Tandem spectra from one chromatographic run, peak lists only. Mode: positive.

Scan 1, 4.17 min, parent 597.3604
103.0543:7 / 119.0847:12 / 133.0957:7 / 159.1163:11 / 166.0905:8 / 188.0676:18 / 191.1387:9 / 239.1245:7
337.2445:18 / 367.1832:10 / 452.8152:7 / 505.2868:8 / 519.2425:7 / 537.2611:9 / 541.3427:10 / 581.3674:7
591.2783:6 / 597.3583:100

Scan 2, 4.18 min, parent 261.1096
123.0773:10 / 133.1054:11 / 145.0995:11 / 156.0523:15 / 164.1440:11 / 165.1340:12 / 181.0589:9 / 183.0355:9
188.1391:8 / 190.1627:10 / 196.0565:12 / 197.0156:14 / 205.1175:9 / 214.1106:12 / 229.0732:13 / 235.1364:9
250.1211:9 / 261.1115:100

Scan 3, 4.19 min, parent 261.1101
77.0284:10 / 94.0621:10 / 97.9669:10 / 100.9876:9 / 105.0680:10 / 131.0003:8 / 137.0813:12 / 163.0675:11
179.0198:10 / 189.0461:10 / 189.1653:8 / 195.0591:11 / 195.1848:8 / 204.1021:12 / 218.1890:10 / 220.1062:10
248.1141:14 / 261.1109:100

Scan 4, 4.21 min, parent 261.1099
81.0320:10 / 89.0236:17 / 118.9507:10 / 132.9629:13 / 141.0895:11 / 151.0072:12 / 154.9297:10 / 155.0657:10
179.0338:12 / 186.0816:12 / 189.0483:11 / 202.1265:12 / 212.0640:12 / 222.0312:10 / 227.0548:12 / 243.1560:11
255.1253:14 / 261.1137:100

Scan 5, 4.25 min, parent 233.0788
84.9571:10 / 105.0307:20 / 120.0263:10 / 127.0439:14 / 136.0179:11 / 149.0133:12 / 149.0374:26 / 152.0543:11
155.0375:17 / 161.0634:10 / 167.0632:10 / 171.0477:13 / 189.0771:13 / 195.9303:10 / 197.0130:13 / 215.1504:13
224.1151:11 / 233.0802:100

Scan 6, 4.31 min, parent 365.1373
81.0702:14 / 95.0832:11 / 97.0661:6 / 123.0826:8 / 127.0394:7 / 136.0745:6 / 143.0836:9 / 163.1574:6
188.1488:6 / 232.0908:8 / 243.1029:6 / 263.1731:6 / 271.0210:6 / 277.2112:8 / 307.1427:9 / 327.2638:6
363.2081:7 / 365.1388:100

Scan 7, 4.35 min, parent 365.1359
83.0873:3 / 101.0816:3 / 106.0737:3 / 149.0154:3 / 152.1075:3 / 178.1286:3 / 195.0391:4 / 222.1184:3
225.1131:3 / 228.1021:4 / 240.1566:3 / 243.0987:4 / 247.0906:5 / 343.1857:3 / 345.2826:3 / 363.1746:4
363.2192:3 / 365.1356:100

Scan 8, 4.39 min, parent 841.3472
121.0622:10 / 143.0844:10 / 155.0849:24 / 167.0855:21 / 179.0850:12 / 204.1015:12 / 221.1357:10 / 279.1760:25
339.1991:23 / 361.1767:13 / 408.2441:10 / 475.2070:10 / 481.2185:20 / 661.2776:17 / 662.2780:12 / 781.3304:18
838.4905:10 / 841.3499:100

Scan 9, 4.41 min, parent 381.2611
95.0848:4 / 105.0715:4 / 109.0662:6 / 119.0848:4 / 141.0166:5 / 143.0746:4 / 175.1112:4 / 182.1007:4
187.0227:4 / 197.0793:7 / 253.1311:4 / 258.1048:4 / 258.1474:4 / 273.1090:4 / 278.2176:7 / 327.0939:6
379.2481:6 / 381.2608:100

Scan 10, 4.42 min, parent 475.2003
105.0338:85 / 117.0713:20 / 119.0865:17 / 135.9967:15 / 145.0211:17 / 149.0281:51 / 149.0585:45 / 150.0246:16
163.0756:100 / 193.0838:42 / 223.1303:20 / 269.1299:20 / 337.1216:16 / 415.1861:38 / 415.2028:43 / 455.2840:23
473.2173:19 / 473.2822:23

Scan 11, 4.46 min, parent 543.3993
95.0115:11 / 125.1039:13 / 183.0660:10 / 246.1380:12 / 280.2650:12 / 298.2719:100 / 299.2736:30 / 337.1060:17
341.1489:10 / 352.2891:16 / 407.3618:20 / 451.4872:23 / 453.3715:16 / 497.3931:11 / 498.5007:21 / 507.4967:22
508.0052:16 / 509.9949:13

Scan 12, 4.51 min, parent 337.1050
91.0536:1 / 107.0840:2 / 119.0864:2 / 130.0668:3 / 165.1302:1 / 167.1094:1 / 175.0728:1 / 176.0719:3
177.1204:1 / 248.1070:1 / 259.1878:1 / 291.1924:2 / 292.1848:1 / 318.2122:1 / 319.2331:1 / 320.2237:1
335.2201:14 / 337.1069:100

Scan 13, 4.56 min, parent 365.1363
79.0528:11 / 107.0525:10 / 117.0690:8 / 131.0487:7 / 136.1127:10 / 163.1358:8 / 164.9327:9 / 189.1198:8
255.0626:8 / 259.1921:7 / 275.1678:8 / 275.2013:65 / 283.1764:11 / 293.2120:8 / 349.7917:7 / 363.2157:11
363.2479:9 / 365.1375:100

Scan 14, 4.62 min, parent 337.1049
86.0614:4 / 130.0627:6 / 221.1144:3 / 335.2197:88 / 337.1058:100

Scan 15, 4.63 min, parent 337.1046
335.2205:83 / 337.1057:100

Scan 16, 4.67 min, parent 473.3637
84.0798:7 / 93.0690:8 / 109.0997:10 / 119.0856:8 / 133.0979:9 / 137.0971:9 / 139.1132:8 / 147.1187:9
173.1132:8 / 175.1453:8 / 201.1643:8 / 231.1752:8 / 233.0790:13 / 305.1385:7 / 413.2298:8 / 455.3457:7
471.3021:8 / 473.3640:100

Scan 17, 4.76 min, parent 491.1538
105.0330:18 / 149.0594:17 / 160.9909:6 / 179.0013:6 / 197.0118:5 / 215.0221:4 / 334.0969:100 / 335.0992:10
475.1080:4

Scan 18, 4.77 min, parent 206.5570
77.0372:3 / 84.9565:3 / 95.0509:4 / 105.0337:100 / 106.0371:15 / 132.9771:3 / 158.0853:4 / 160.9901:8
161.9908:4 / 178.8154:3 / 178.9994:11 / 179.1634:4 / 184.0067:3 / 195.0484:8 / 197.0119:14

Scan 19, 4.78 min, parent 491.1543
105.0330:19 / 149.0595:18 / 160.9914:5 / 179.0025:6 / 197.0114:6 / 215.0222:4 / 334.0964:100 / 335.0997:10
475.1065:4

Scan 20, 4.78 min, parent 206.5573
77.0389:4 / 95.0478:3 / 105.0335:100 / 160.9908:9 / 178.9993:20 / 197.0147:14 / 204.0580:5

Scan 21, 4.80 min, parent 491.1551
77.0369:5 / 105.0327:28 / 149.0599:19 / 160.9910:11 / 161.9975:5 / 179.0018:9 / 197.0111:4 / 215.0222:9
334.0969:100 / 335.0963:13 / 337.1040:5

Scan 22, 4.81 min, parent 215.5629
77.0385:10 / 104.9947:4 / 105.0336:100 / 106.0397:4 / 106.8522:4 / 117.0002:7 / 147.0472:4 / 151.9384:4
158.0785:5 / 160.9916:12 / 164.1593:4 / 173.1606:7 / 179.0018:26 / 192.0984:4 / 195.0518:16 / 195.2281:4
197.0124:19 / 204.0533:7

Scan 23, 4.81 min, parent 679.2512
92.0590:3 / 149.0584:5 / 179.0019:7 / 197.0171:6 / 261.0908:4 / 265.0191:5 / 337.1051:60 / 338.1064:17
363.2150:6 / 364.2365:3 / 365.1356:100 / 366.1378:18 / 367.1361:4 / 367.1671:5 / 619.2238:17 / 620.2241:6
637.1870:3 / 677.1848:4

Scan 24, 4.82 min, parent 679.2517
120.0778:4 / 137.0471:6 / 149.0574:7 / 160.9898:3 / 179.0021:6 / 197.0117:10 / 337.1059:65 / 338.1092:9
363.2191:7 / 363.2544:4 / 365.1345:100 / 366.1428:19 / 525.3279:4 / 619.2252:9 / 620.2182:5 / 630.0021:4
677.1725:4 / 677.4281:7

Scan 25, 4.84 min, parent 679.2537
105.0347:4 / 133.0684:4 / 137.0468:4 / 145.1039:4 / 179.0032:9 / 209.1090:4 / 309.0457:4 / 315.1187:3
337.1023:34 / 338.1114:9 / 363.2162:7 / 365.1368:100 / 366.1404:19 / 369.1642:4 / 371.0817:5 / 469.0438:4
619.2158:11 / 619.8158:4

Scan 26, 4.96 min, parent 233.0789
97.1033:46 / 97.9666:36 / 97.9953:67 / 105.0350:100 / 110.9593:29 / 131.9754:38 / 137.0945:28 / 145.1018:54
146.9581:38 / 151.0056:32 / 154.1283:44 / 155.0023:32 / 169.9413:32 / 177.1199:45 / 178.9996:77 / 192.1065:50
204.0715:27 / 223.0489:56

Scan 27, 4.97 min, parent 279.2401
81.0679:30 / 86.0967:37 / 93.0674:34 / 95.0855:20 / 104.1068:26 / 109.1002:20 / 121.1012:21 / 124.9954:20
136.1106:22 / 137.1340:19 / 138.1283:31 / 147.1151:29 / 149.0218:32 / 195.0511:25 / 206.1899:34 / 207.1967:24
260.1443:20 / 279.2424:100

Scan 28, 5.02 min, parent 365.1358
97.1001:5 / 135.1143:8 / 173.1372:6 / 175.0264:6 / 184.0765:5 / 197.0159:5 / 200.1016:5 / 215.2348:9
235.1764:5 / 247.2465:6 / 278.2109:6 / 315.1127:5 / 319.1514:5 / 323.1464:6 / 331.0583:6 / 356.9644:5
363.2239:10 / 365.1361:100

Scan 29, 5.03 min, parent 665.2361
93.0695:5 / 102.0665:6 / 147.1213:4 / 337.1059:44 / 338.1118:14 / 351.1203:100 / 352.1247:15 / 352.1637:3
663.3792:3

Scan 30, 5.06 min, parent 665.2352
89.0601:3 / 337.1046:63 / 338.1094:16 / 351.1197:100 / 352.1245:17

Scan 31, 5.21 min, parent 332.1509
105.0328:12 / 109.0634:4 / 133.1021:3 / 135.9585:3 / 143.0818:3 / 149.0589:100 / 149.1323:3 / 150.0573:4
188.0848:3 / 194.0302:5 / 261.2199:3 / 262.1220:3 / 288.1945:8 / 296.0422:4 / 306.8773:4

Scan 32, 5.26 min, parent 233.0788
77.0409:22 / 84.9604:12 / 105.0333:100 / 106.0359:33 / 109.0314:14 / 117.0036:13 / 147.9845:13 / 153.0906:19
160.9893:22 / 165.9882:16 / 179.0078:45 / 189.0725:22 / 191.0603:21 / 197.0144:47 / 209.0660:68 / 215.0224:15
218.0706:39 / 233.0754:65

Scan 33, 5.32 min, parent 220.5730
81.0709:10 / 91.0560:8 / 105.0330:100 / 111.0778:8 / 120.0784:14 / 138.9580:8 / 160.9917:28 / 164.9655:8
173.0824:19 / 178.9983:23 / 180.0044:9 / 180.1331:13 / 191.0166:9 / 197.0177:11 / 198.0134:11 / 200.0374:13
209.0576:9 / 215.0237:28

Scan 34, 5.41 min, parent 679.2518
319.1932:7 / 337.1050:62 / 337.2018:8 / 338.1058:6 / 351.1828:4 / 355.2135:4 / 365.1373:100 / 366.1382:23
676.3156:4 / 676.4056:3 / 677.3416:4

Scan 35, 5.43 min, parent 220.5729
76.9614:6 / 77.0399:6 / 105.0323:100 / 112.9914:6 / 117.0013:13 / 130.9803:5 / 132.9746:5 / 136.9712:6
147.9825:5 / 160.9911:38 / 162.9880:10 / 163.0867:6 / 165.9948:5 / 179.0022:32 / 197.0143:39 / 204.0628:6
209.0670:11 / 215.0205:26

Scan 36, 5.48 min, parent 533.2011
105.0330:54 / 106.0361:4 / 149.0609:3 / 160.9906:16 / 163.0756:35 / 164.0780:5 / 179.0020:12 / 197.0121:10
215.0230:7 / 301.1100:20 / 362.1280:100 / 363.1313:12 / 399.1095:7 / 503.1391:13 / 504.1430:3 / 521.1497:6

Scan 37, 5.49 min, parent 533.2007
77.0381:3 / 105.0332:57 / 106.0371:5 / 160.9907:13 / 163.0758:40 / 164.0784:4 / 179.0020:11 / 197.0120:12
215.0226:9 / 301.1100:22 / 362.1290:100 / 363.1318:10 / 381.1010:4 / 399.1139:6 / 503.1389:16 / 504.1460:6
521.1447:5

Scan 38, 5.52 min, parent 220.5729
77.0382:12 / 105.0327:100 / 106.0368:14 / 132.9729:3 / 160.9897:10 / 163.0764:6 / 179.0018:16 / 181.0089:3
197.0148:7 / 209.0654:4 / 211.0672:3 / 215.0210:11 / 218.0683:4

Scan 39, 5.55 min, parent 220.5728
77.0367:6 / 81.0319:6 / 91.0513:4 / 95.0495:7 / 105.0320:100 / 106.0368:15 / 130.0643:3 / 132.9727:3
157.0513:4 / 160.9908:12 / 163.0745:21 / 179.0042:11 / 180.0055:4 / 193.0719:4 / 197.0120:17 / 215.0225:21
216.0249:3 / 218.0663:4

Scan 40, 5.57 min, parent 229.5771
78.0415:14 / 95.0493:14 / 105.0333:100 / 107.0418:14 / 125.0930:19 / 131.0046:11 / 141.9576:21 / 160.9908:24
172.0830:15 / 175.1460:16 / 179.0080:42 / 185.0455:11 / 187.1504:16 / 193.0519:12 / 197.0113:62 / 211.1000:16
215.0234:98 / 216.0295:12

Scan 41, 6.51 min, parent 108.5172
77.0163:9 / 77.9964:15 / 82.9936:8 / 87.0042:100 / 90.9444:5 / 97.0092:16 / 97.9302:5 / 105.0164:7

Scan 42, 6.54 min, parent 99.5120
82.0140:12 / 82.9941:4 / 89.0012:12 / 96.0090:7 / 97.0094:100

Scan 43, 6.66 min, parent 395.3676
81.0689:28 / 85.0983:21 / 91.0561:26 / 95.0856:18 / 105.0702:18 / 107.0863:26 / 119.0846:19 / 128.0611:14
131.0864:21 / 133.0984:32 / 145.1013:29 / 157.1009:21 / 159.1169:20 / 311.1955:23 / 329.2016:17 / 352.3661:20
384.7495:17 / 395.3716:100

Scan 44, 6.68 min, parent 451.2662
81.0643:6 / 93.0721:7 / 95.0846:6 / 107.0708:6 / 123.1194:6 / 128.1557:6 / 199.0598:6 / 241.0313:7
264.9474:6 / 284.9332:6 / 403.3155:7 / 425.8344:6 / 431.3539:10 / 437.2971:6 / 449.2770:7 / 449.3162:8
449.3720:7 / 451.2682:100

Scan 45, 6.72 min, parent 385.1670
127.0710:18 / 140.9870:52 / 155.0004:19 / 156.9576:22 / 167.0005:23 / 169.0033:37 / 180.9865:28 / 189.0130:21
191.0033:35 / 201.0206:23 / 215.0131:20 / 218.0188:20 / 219.0004:26 / 257.0386:18 / 273.0473:22 / 326.2011:18
383.2724:18 / 383.3119:100

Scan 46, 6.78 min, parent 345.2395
82.0578:10 / 105.0333:82 / 105.0709:9 / 106.0389:16 / 109.1023:10 / 112.9893:9 / 121.1044:8 / 123.1198:7
149.1313:8 / 157.1225:8 / 163.0771:99 / 164.0782:28 / 186.0468:10 / 187.1130:8 / 193.0168:8 / 241.0811:9
343.1929:8 / 345.2419:100

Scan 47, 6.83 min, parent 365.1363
83.0107:6 / 123.0819:3 / 136.9695:3 / 142.9862:4 / 153.9518:3 / 158.9795:3 / 180.9996:4 / 191.0041:4
205.0102:3 / 240.1530:4 / 259.2450:3 / 264.2451:4 / 287.2366:4 / 295.0534:4 / 319.1698:4 / 363.1402:3
363.1708:3 / 365.1349:100

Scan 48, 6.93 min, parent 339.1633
189.0067:5 / 191.0053:6 / 337.1063:100 / 337.1670:4 / 337.2022:3 / 337.2714:38

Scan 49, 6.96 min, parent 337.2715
131.0007:5 / 140.9872:4 / 142.9804:4 / 151.0072:4 / 157.0139:6 / 161.0143:4 / 167.0012:4 / 167.0379:4
172.9902:4 / 174.9918:8 / 176.0737:5 / 188.9990:5 / 194.9986:4 / 203.0213:7 / 205.0167:4 / 225.0376:4
267.0925:5 / 337.2738:100

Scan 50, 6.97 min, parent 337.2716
81.0672:3 / 132.9940:3 / 170.9924:6 / 171.0312:5 / 174.9905:4 / 179.0045:3 / 181.0519:3 / 185.0072:5
189.0044:12 / 191.0037:3 / 199.0003:4 / 203.0163:6 / 225.0438:4 / 227.0606:3 / 267.0861:13 / 269.1119:6
335.2120:4 / 337.2732:100

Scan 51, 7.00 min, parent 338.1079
138.9056:8 / 140.9870:8 / 153.0048:7 / 157.0176:7 / 183.0412:9 / 184.9939:12 / 185.0325:10 / 193.0851:8
198.9999:9 / 201.0227:11 / 222.0818:8 / 242.0884:9 / 255.0642:9 / 267.0819:10 / 269.0822:15 / 301.1854:7
319.2863:8 / 338.1086:100

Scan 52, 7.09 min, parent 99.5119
78.9985:8 / 80.9723:7 / 83.9972:6 / 84.9459:6 / 88.0027:13 / 88.9988:11 / 97.0096:100

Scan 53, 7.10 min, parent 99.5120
78.9990:29 / 83.9965:15 / 88.0031:34 / 89.0014:16 / 97.0094:100 / 98.0087:11

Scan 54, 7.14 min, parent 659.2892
131.0926:9 / 151.1084:9 / 183.2129:8 / 195.8137:9 / 233.0880:8 / 337.0970:16 / 338.2375:9 / 349.1023:8
369.0559:8 / 395.1642:10 / 405.0846:8 / 419.2205:8 / 502.4618:9 / 504.3269:11 / 528.2343:10 / 603.8969:9
657.4556:100 / 659.2983:71

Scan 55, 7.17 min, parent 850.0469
127.1067:5 / 185.9465:7 / 213.1571:4 / 227.9236:10 / 228.9083:6 / 232.9180:6 / 245.9410:9 / 247.9315:5
397.8702:5 / 482.0044:5 / 543.9571:8 / 635.9612:15 / 650.5554:5 / 675.9830:14 / 693.9949:5 / 807.9971:100
809.0085:30 / 850.0504:17

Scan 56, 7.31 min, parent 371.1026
91.0576:28 / 109.0703:13 / 138.9771:13 / 147.0655:24 / 168.9733:11 / 245.0153:12 / 261.0259:13 / 266.9987:27
269.9861:25 / 285.0092:100 / 285.9863:12 / 286.0210:22 / 313.2895:12 / 331.3087:47 / 334.3206:11 / 355.0708:34
356.0741:22 / 369.3041:18

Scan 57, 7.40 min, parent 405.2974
95.0868:8 / 97.0639:5 / 97.0973:4 / 123.0403:6 / 124.0456:4 / 155.0133:4 / 163.0782:7 / 176.1109:5
184.8530:5 / 204.0217:4 / 205.1302:4 / 220.8054:5 / 280.2615:4 / 283.1467:6 / 298.8122:4 / 303.2302:12
307.1511:5 / 405.2968:100

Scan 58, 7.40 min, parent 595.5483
77.0062:5 / 83.0850:4 / 91.1139:4 / 111.0645:4 / 113.0765:9 / 117.0373:8 / 117.0735:8 / 121.0596:4
145.1051:5 / 147.1143:4 / 158.0149:3 / 325.2440:4 / 337.1054:4 / 577.5278:10 / 578.5355:4 / 579.5288:4
592.4052:4 / 595.5480:100

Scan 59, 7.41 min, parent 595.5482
75.0253:8 / 96.0149:5 / 107.0843:8 / 111.0621:9 / 113.1016:5 / 131.0906:5 / 135.1033:5 / 137.0503:6
149.0897:5 / 155.0021:7 / 210.1124:6 / 275.2547:5 / 297.1256:5 / 358.2035:5 / 412.3485:6 / 577.5391:10
593.4037:10 / 595.5474:100

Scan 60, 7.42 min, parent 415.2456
79.0203:6 / 97.0640:6 / 112.9909:5 / 140.9932:6 / 159.9996:6 / 168.9923:5 / 174.9908:9 / 185.0405:5
203.0172:5 / 229.0446:5 / 241.0509:5 / 243.8866:5 / 293.1478:6 / 337.1654:10 / 339.1822:22 / 341.1900:5
413.3266:6 / 415.2461:100

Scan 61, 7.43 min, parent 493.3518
77.0260:3 / 83.0857:4 / 105.0330:12 / 111.1176:5 / 135.1217:5 / 149.0592:100 / 150.0632:5 / 174.1217:5
209.0831:3 / 247.1650:4 / 278.2151:4 / 309.2801:60 / 310.2815:14 / 327.2920:5 / 423.4184:3 / 433.2442:3
477.3259:4 / 491.3260:4

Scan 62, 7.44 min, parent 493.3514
84.0827:10 / 95.0854:12 / 105.0321:25 / 131.0832:9 / 139.0726:10 / 142.9977:11 / 149.0589:91 / 149.9831:9
150.0614:14 / 191.0066:8 / 239.0527:15 / 286.7973:8 / 309.2777:100 / 310.2828:25 / 403.3250:8 / 427.7166:14
490.2656:9 / 491.3289:9

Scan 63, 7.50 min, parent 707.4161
115.9438:6 / 123.0452:7 / 137.0943:6 / 140.9465:6 / 184.0728:25 / 215.1432:7 / 287.0436:7 / 294.8547:7
302.2015:6 / 337.1057:100 / 337.9996:6 / 338.0965:11 / 361.1433:6 / 365.1375:16 / 393.2968:12 / 704.5361:9
705.3773:13 / 705.5192:31

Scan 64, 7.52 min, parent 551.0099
95.0129:41 / 115.9652:67 / 117.9612:64 / 121.1010:46 / 139.9722:40 / 159.1177:45 / 165.0973:50 / 193.0865:44
196.0559:40 / 247.9418:42 / 388.7520:45 / 481.4943:42 / 518.3197:42 / 526.3509:42 / 527.9934:52 / 530.4457:49
548.3643:51 / 549.3791:100

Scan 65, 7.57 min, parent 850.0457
175.9842:7 / 227.9281:11 / 228.9200:4 / 244.9223:3 / 245.9321:4 / 247.9307:4 / 248.9144:5 / 297.9299:6
328.9582:4 / 543.9444:4 / 563.9688:3 / 675.9767:7 / 693.9878:9 / 695.9752:3 / 807.9996:100 / 809.0063:13
847.5683:10 / 850.0536:7

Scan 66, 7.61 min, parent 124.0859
96.9374:6 / 115.9639:20 / 116.9714:17 / 117.0396:3 / 124.0856:100

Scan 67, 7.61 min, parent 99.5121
78.9993:21 / 79.9934:7 / 84.9475:5 / 88.0035:57 / 88.0727:5 / 89.0023:19 / 90.9955:4 / 96.0126:10
97.0082:100 / 97.9531:7 / 98.0083:11

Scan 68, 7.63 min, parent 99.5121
78.9969:12 / 80.9752:8 / 83.9941:7 / 88.0045:35 / 89.0005:12 / 92.9479:5 / 97.0102:100 / 98.0013:11

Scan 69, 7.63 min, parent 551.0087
95.0110:54 / 115.9641:68 / 117.9593:37 / 119.9579:22 / 125.0972:22 / 165.9425:22 / 184.9928:22 / 277.1845:23
459.8698:22 / 471.9886:24 / 480.9852:27 / 527.9789:30 / 528.4982:36 / 528.9917:22 / 537.0068:90 / 537.4938:24
538.5151:34 / 548.3641:100

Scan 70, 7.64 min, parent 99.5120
78.9290:7 / 78.9975:8 / 84.9424:6 / 88.0032:48 / 89.0023:23 / 97.0087:100 / 98.0069:39

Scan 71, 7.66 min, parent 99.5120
79.9984:5 / 83.0846:3 / 88.0038:73 / 97.0090:100 / 97.9626:5 / 98.0105:11

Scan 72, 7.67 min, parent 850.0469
212.9162:8 / 225.9318:5 / 227.9266:8 / 243.9381:7 / 245.9356:13 / 246.9257:6 / 247.9317:8 / 248.9149:10
276.9791:5 / 297.9283:8 / 359.9518:5 / 563.9647:12 / 655.9684:9 / 675.9828:16 / 807.9981:100 / 809.0145:8
847.5769:9 / 850.0380:12

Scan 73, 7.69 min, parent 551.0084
115.9639:100 / 117.9589:21 / 119.9539:25 / 133.9722:16 / 153.9825:23 / 259.9357:14 / 338.1105:17 / 478.6584:15
480.9937:39 / 481.4862:31 / 481.9920:17 / 497.4662:17 / 527.9886:25 / 528.9846:19 / 537.0007:40 / 537.4934:26
548.3600:35 / 549.3748:21

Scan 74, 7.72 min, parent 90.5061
78.9997:100 / 79.9967:17 / 87.0064:21 / 88.0041:96

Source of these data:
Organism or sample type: Homo sapiens
Instrument: maXis
This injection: material: stool; extract: 90% EtOH; treatment: antibiotic use within <1 month; clinical group: vaginal birth
Dataset: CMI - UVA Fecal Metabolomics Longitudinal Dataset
